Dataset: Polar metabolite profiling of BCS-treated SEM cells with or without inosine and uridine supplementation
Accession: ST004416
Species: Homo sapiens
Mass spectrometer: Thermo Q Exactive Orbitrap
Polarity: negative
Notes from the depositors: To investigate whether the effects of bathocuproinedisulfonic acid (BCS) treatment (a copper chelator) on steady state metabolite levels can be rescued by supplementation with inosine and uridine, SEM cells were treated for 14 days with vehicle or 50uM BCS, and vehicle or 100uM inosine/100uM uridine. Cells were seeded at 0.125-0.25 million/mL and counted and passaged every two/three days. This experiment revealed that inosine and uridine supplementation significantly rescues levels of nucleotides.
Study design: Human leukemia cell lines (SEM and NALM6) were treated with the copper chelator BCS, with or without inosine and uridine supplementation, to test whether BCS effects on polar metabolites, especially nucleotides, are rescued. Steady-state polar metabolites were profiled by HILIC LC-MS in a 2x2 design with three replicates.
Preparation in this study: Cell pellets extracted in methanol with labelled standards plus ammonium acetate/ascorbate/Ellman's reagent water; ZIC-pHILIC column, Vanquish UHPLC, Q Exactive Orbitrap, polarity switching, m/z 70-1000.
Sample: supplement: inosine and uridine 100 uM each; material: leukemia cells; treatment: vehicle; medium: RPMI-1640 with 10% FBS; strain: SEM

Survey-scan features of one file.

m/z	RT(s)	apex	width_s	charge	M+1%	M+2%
215.003	881	2.4e4	16	-	-	-
123.021	881	2.3e4	62	-	-	-
169.027	881	2.3e4	9	-	-	-
456.939	881	1.8e4	12	-	-	-
139.011	882	2.8e4	60	-	-	-
400.852	882	2.4e4	10	-	-	-
199.955	882	2.1e4	49	-	-	-
243.016	882	1.9e4	19	-	-	-
154.949	884	2.5e5	103	-	-	-
155.990	884	2.0e4	17	-	-	-
301.020	884	2.0e4	27	-	-	-
169.099	884	1.9e4	40	-	-	-
154.089	884	1.7e4	13	-	-	-
229.977	885	3.5e5	30	-	-	-
197.997	885	2.2e4	11	-	-	-
213.187	885	2.2e4	12	-	-	-
174.014	885	2.0e4	43	-	-	-
216.052	885	1.8e4	10	-	-	-
351.057	886	6.2e4	5	-	-	-
175.034	886	6.1e4	17	-	-	-
135.047	886	2.8e4	39	-	-	-
184.026	886	1.9e4	34	-	-	-
257.031	886	1.7e4	13	-	-	-
319.899	889	2.0e4	15	-	-	-
113.062	889	1.8e4	5	-	-	-
164.029	889	1.7e4	10	-	-	-
254.982	890	3.5e5	18	-	-	-
185.988	890	1.8e5	34	-	-	-
273.883	890	5.3e4	62	-	-	-
94.984	890	2.5e4	17	-	-	-
369.004	890	2.4e4	15	-	-	-
250.145	890	2.2e4	12	-	-	-
149.037	890	2.1e4	20	-	-	-
210.983	890	1.9e4	13	-	-	-
241.029	890	1.8e4	37	-	-	-
244.987	890	1.8e4	21	-	-	-
80.965	891	7.0e5	39	-	-	-
99.009	891	4.4e5	125	-	-	-
112.990	891	1.8e5	21	-	-	-
124.005	891	3.0e4	16	-	-	-
